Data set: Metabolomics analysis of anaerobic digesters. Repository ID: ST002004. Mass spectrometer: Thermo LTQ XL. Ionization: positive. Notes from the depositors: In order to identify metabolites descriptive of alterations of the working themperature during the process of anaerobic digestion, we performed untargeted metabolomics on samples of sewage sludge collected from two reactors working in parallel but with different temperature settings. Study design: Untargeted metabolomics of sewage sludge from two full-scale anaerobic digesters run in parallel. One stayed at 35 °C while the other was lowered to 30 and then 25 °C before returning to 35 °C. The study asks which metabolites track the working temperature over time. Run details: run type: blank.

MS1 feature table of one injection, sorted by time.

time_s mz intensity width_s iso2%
815 200.016 1.5e4 9 -
815 185.021 1.4e4 17 -
815 301.983 1.3e4 12 -
815 512.930 1.2e4 12 -
816 419.276 1.2e4 11 -
816 102.033 8.3e3 10 -
817 200.042 1.7e4 36 -
817 257.967 1.6e4 17 -
817 572.941 1.4e4 37 -
817 223.010 1.1e4 10 -
819 158.012 2.4e5 24 -
819 139.989 8.0e3 11 -
819 139.990 9.9e3 24 -
820 98.975 4.5e4 9 -
820 256.952 2.5e4 18 -
820 324.061 1.3e4 7 -
821 200.020 5.9e4 12 -
821 200.026 5.3e4 21 -
821 384.082 5.3e4 28 -
821 294.929 4.4e4 15 -
821 286.121 3.0e4 25 -
821 222.005 2.2e4 19 -
821 114.091 2.0e4 39 -
821 256.947 1.9e4 12 -
821 320.523 1.8e4 13 -
821 200.996 1.7e4 21 -
821 158.000 1.3e4 6 -
821 243.287 1.1e4 7 -
821 233.078 8.6e3 7 -
821 201.020 7.6e3 22 -
822 158.983 2.0e4 9 -
822 151.096 1.4e4 40 -
822 90.525 1.2e4 20 -
822 208.557 1.1e4 12 -
822 222.026 8.1e3 8 -
823 289.113 1.1e4 21 -
823 301.007 7.7e3 10 -
823 130.059 7.1e3 9 -
823 609.175 6.3e3 8 -
824 325.072 3.8e4 13 -
